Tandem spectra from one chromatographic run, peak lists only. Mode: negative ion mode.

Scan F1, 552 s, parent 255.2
255.2 / 1.000; 237.2 / 0.017

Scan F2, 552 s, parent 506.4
461.4 / 1.000; 126.9 / 0.917

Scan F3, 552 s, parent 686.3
126.9 / 1.000; 281.2 / 0.316; 312.3 / 0.290; 255.2 / 0.207; 407.3 / 0.131; 116.9 / 0.129; 642.6 / 0.124; 415.5 / 0.109; 641.6 / 0.092

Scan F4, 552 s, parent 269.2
269.2 / 1.000

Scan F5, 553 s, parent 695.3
695.3 / 1.000; 126.9 / 0.187; 260.8 / 0.039; 281.3 / 0.036; 695.3 / 0.031

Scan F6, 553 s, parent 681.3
126.9 / 1.000; 681.3 / 0.244; 653.3 / 0.061

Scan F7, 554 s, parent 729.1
126.9 / 1.000; 255.2 / 0.654; 729.1 / 0.313; 729.1 / 0.292; 727.1 / 0.185; 256.2 / 0.079; 269.3 / 0.077; 447.1 / 0.074; 473.4 / 0.065; 729.4 / 0.058; 653.3 / 0.053; 651.1 / 0.047; 669.6 / 0.045

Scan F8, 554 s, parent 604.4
126.9 / 1.000; 604.4 / 0.257; 604.5 / 0.114; 602.4 / 0.057; 281.2 / 0.045; 282.2 / 0.038

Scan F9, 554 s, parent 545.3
126.9 / 1.000; 467.2 / 0.291

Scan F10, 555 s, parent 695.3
695.3 / 1.000; 126.9 / 0.040; 695.4 / 0.014; 447.1 / 0.013; 695.4 / 0.013; 695.2 / 0.012; 119.2 / 0.009; 693.7 / 0.008; 406.2 / 0.008; 448.1 / 0.008; 447.1 / 0.007; 188.9 / 0.007; 695.1 / 0.006; 695.2 / 0.005

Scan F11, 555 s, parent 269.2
269.2 / 1.000; 251.2 / 0.020

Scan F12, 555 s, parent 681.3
681.3 / 1.000; 126.9 / 0.820; 255.2 / 0.055; 654.3 / 0.050; 543.1 / 0.047

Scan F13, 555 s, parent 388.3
329.3 / 1.000

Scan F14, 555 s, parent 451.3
407.3 / 1.000; 389.3 / 0.757; 365.2 / 0.365; 434.3 / 0.265; 363.2 / 0.215

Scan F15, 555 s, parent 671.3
126.9 / 1.000; 671.3 / 0.330; 281.2 / 0.206; 255.2 / 0.160; 408.6 / 0.152; 256.2 / 0.142; 611.3 / 0.131; 594.3 / 0.103; 448.2 / 0.101; 282.3 / 0.095

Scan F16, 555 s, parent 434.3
285.0 / 1.000; 286.0 / 0.804; 126.9 / 0.272; 406.3 / 0.260; 269.2 / 0.231

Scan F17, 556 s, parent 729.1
126.9 / 1.000; 255.2 / 0.697; 729.1 / 0.168; 727.1 / 0.089; 256.2 / 0.081; 447.1 / 0.070; 669.6 / 0.041

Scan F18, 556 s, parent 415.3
255.2 / 1.000

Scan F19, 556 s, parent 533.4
473.4 / 1.000; 474.4 / 0.441; 126.9 / 0.413; 256.2 / 0.086; 475.4 / 0.086; 533.3 / 0.086; 255.2 / 0.085; 533.4 / 0.060; 533.4 / 0.047

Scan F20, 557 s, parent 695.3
695.3 / 1.000; 126.9 / 0.033; 695.4 / 0.016; 447.1 / 0.013; 695.2 / 0.010; 351.1 / 0.010; 695.6 / 0.009; 152.1 / 0.009; 695.4 / 0.009; 553.5 / 0.008; 223.2 / 0.008

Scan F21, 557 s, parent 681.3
126.9 / 1.000; 681.3 / 0.750; 653.3 / 0.075; 312.3 / 0.067; 681.3 / 0.060; 285.1 / 0.051

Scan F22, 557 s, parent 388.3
329.3 / 1.000

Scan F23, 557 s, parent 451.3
407.3 / 1.000; 389.3 / 0.438; 434.3 / 0.366; 364.2 / 0.281; 365.2 / 0.274; 126.9 / 0.255

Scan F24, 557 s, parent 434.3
285.0 / 1.000; 126.9 / 0.387; 405.3 / 0.379; 270.2 / 0.339

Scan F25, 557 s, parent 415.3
255.2 / 1.000; 335.2 / 0.290

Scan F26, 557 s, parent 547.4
333.2 / 1.000; 126.9 / 0.941; 547.4 / 0.845; 213.2 / 0.495; 334.2 / 0.432; 319.2 / 0.327; 227.2 / 0.223; 269.3 / 0.191; 172.8 / 0.182

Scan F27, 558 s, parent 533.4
473.4 / 1.000; 474.4 / 0.364; 126.9 / 0.313; 255.2 / 0.094; 533.4 / 0.091; 256.2 / 0.064; 219.1 / 0.058; 319.2 / 0.054

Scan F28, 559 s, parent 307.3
307.3 / 1.000; 306.3 / 0.024; 306.2 / 0.019

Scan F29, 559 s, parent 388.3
329.3 / 1.000

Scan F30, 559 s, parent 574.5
574.4 / 1.000; 126.9 / 0.394; 269.2 / 0.179; 572.4 / 0.144; 155.1 / 0.061

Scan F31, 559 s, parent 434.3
285.0 / 1.000; 406.3 / 0.327; 393.5 / 0.242

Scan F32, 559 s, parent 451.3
407.3 / 1.000; 364.2 / 0.417; 389.3 / 0.417; 365.2 / 0.251

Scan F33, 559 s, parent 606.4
126.9 / 1.000; 606.4 / 0.433

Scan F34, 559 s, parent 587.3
255.2 / 1.000; 256.2 / 0.270; 126.9 / 0.261

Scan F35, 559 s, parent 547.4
126.9 / 1.000; 547.4 / 0.937; 319.2 / 0.909; 333.2 / 0.444; 213.2 / 0.430; 227.2 / 0.380; 469.1 / 0.352; 294.1 / 0.331

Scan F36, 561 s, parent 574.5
574.5 / 1.000; 126.9 / 0.255; 243.2 / 0.085; 509.3 / 0.056; 347.2 / 0.047; 574.4 / 0.044; 173.8 / 0.041

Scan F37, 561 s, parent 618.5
618.5 / 1.000; 126.9 / 0.771; 618.4 / 0.434; 531.4 / 0.340; 363.2 / 0.316; 255.2 / 0.222; 601.5 / 0.159; 364.2 / 0.154; 533.4 / 0.123; 308.3 / 0.111; 187.9 / 0.104; 616.4 / 0.101; 532.4 / 0.092; 534.4 / 0.092

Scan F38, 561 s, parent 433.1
285.0 / 1.000; 286.0 / 0.312; 287.0 / 0.175; 269.2 / 0.114; 405.3 / 0.092

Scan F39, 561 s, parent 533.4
473.4 / 1.000; 213.2 / 0.973; 126.9 / 0.859; 533.4 / 0.449; 474.4 / 0.434; 319.2 / 0.246; 475.4 / 0.159; 255.2 / 0.157; 199.2 / 0.119; 214.2 / 0.077; 256.2 / 0.073; 533.4 / 0.062; 320.2 / 0.050

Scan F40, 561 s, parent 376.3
281.2 / 1.000; 376.3 / 0.280

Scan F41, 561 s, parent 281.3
281.2 / 1.000; 278.8 / 0.009

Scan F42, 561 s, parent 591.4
126.9 / 1.000; 591.4 / 0.148; 257.2 / 0.145; 349.2 / 0.129; 589.4 / 0.115; 333.2 / 0.099; 533.4 / 0.097; 161.1 / 0.089; 379.2 / 0.086; 258.2 / 0.080; 591.4 / 0.072; 239.2 / 0.070; 255.2 / 0.064; 239.2 / 0.061

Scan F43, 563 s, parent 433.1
285.0 / 1.000; 269.2 / 0.275; 287.0 / 0.221; 339.0 / 0.181; 211.0 / 0.128; 286.0 / 0.101; 406.3 / 0.089; 270.3 / 0.087

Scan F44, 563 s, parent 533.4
213.2 / 1.000; 473.4 / 0.822; 126.9 / 0.405; 474.4 / 0.297; 533.4 / 0.280; 214.2 / 0.172; 319.2 / 0.122; 475.4 / 0.109; 199.2 / 0.070; 255.2 / 0.066; 115.0 / 0.048; 533.4 / 0.046; 170.8 / 0.041; 219.1 / 0.039

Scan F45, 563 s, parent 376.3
281.2 / 1.000; 282.3 / 0.311

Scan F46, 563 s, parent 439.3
126.9 / 1.000

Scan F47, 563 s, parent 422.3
131.7 / 1.000

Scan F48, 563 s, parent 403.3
151.0 / 1.000; 142.5 / 0.950; 307.3 / 0.925

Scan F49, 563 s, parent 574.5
574.5 / 1.000; 126.9 / 0.684; 269.2 / 0.441; 270.3 / 0.187; 349.2 / 0.170; 574.4 / 0.146; 466.0 / 0.115; 509.3 / 0.096

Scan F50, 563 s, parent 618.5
126.9 / 1.000; 618.4 / 0.942; 618.5 / 0.430; 601.4 / 0.309; 602.5 / 0.218; 364.2 / 0.138; 363.2 / 0.134; 532.4 / 0.125; 533.4 / 0.113; 531.4 / 0.105; 603.5 / 0.097; 257.2 / 0.089; 224.0 / 0.078

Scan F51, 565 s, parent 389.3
329.3 / 1.000

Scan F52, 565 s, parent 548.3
126.9 / 1.000; 269.2 / 0.615; 170.8 / 0.270; 227.2 / 0.270; 216.8 / 0.253; 548.4 / 0.224

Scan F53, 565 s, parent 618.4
126.9 / 1.000; 618.4 / 0.824; 531.4 / 0.323; 618.5 / 0.311; 364.2 / 0.188; 602.4 / 0.140; 363.2 / 0.105; 281.2 / 0.097; 200.0 / 0.092; 255.2 / 0.083; 601.5 / 0.079; 532.4 / 0.078

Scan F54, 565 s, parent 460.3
443.3 / 1.000

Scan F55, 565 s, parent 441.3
365.2 / 1.000

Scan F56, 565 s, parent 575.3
126.9 / 1.000; 269.2 / 0.260; 575.5 / 0.228; 255.2 / 0.126; 134.9 / 0.125; 243.2 / 0.122; 239.2 / 0.110; 349.2 / 0.101; 270.3 / 0.077; 364.3 / 0.068; 227.2 / 0.057

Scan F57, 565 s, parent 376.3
281.2 / 1.000; 282.3 / 0.800; 376.3 / 0.709

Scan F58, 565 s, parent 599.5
269.2 / 1.000; 270.3 / 0.156; 126.9 / 0.068

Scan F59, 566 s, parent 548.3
126.9 / 1.000; 333.2 / 0.364; 269.2 / 0.288

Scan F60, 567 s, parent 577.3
126.9 / 1.000; 577.4 / 0.046

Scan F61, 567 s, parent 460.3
444.4 / 1.000; 443.4 / 0.740

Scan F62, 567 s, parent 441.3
113.0 / 1.000; 281.3 / 0.549; 365.2 / 0.549; 126.9 / 0.539; 177.0 / 0.483

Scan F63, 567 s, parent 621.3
126.9 / 1.000; 255.2 / 0.045

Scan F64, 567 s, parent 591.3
126.9 / 1.000; 257.2 / 0.171; 591.4 / 0.051; 258.2 / 0.039

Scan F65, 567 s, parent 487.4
126.9 / 1.000; 160.8 / 0.413

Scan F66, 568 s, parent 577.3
126.9 / 1.000

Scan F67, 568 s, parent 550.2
213.2 / 1.000; 214.2 / 0.800; 126.9 / 0.638; 281.2 / 0.444; 548.4 / 0.369; 548.4 / 0.319; 533.4 / 0.262; 334.2 / 0.250

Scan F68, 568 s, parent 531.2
473.4 / 1.000; 126.9 / 0.675; 192.1 / 0.139; 529.5 / 0.120; 531.4 / 0.105

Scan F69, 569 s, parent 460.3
138.1 / 1.000

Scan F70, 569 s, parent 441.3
126.9 / 1.000; 113.0 / 0.714

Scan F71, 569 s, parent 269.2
269.2 / 1.000; 268.6 / 0.013

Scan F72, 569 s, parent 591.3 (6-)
126.9 / 1.000; 591.4 / 0.086

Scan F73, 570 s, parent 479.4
479.4 / 1.000

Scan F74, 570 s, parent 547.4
213.2 / 1.000; 547.4 / 0.400; 333.2 / 0.256; 227.2 / 0.189; 172.8 / 0.100; 126.9 / 0.084; 214.2 / 0.080; 241.2 / 0.050; 305.2 / 0.050; 319.2 / 0.049; 320.2 / 0.044; 216.8 / 0.039; 228.2 / 0.039; 334.2 / 0.037

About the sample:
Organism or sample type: Asparagopsis taxiformis
MS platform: Bruker timsTOF
Time: Summer
Material: gametophyte thalli
Sampling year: 2023
Run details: fractiontype: D'; temp: 28; month: 6
Project: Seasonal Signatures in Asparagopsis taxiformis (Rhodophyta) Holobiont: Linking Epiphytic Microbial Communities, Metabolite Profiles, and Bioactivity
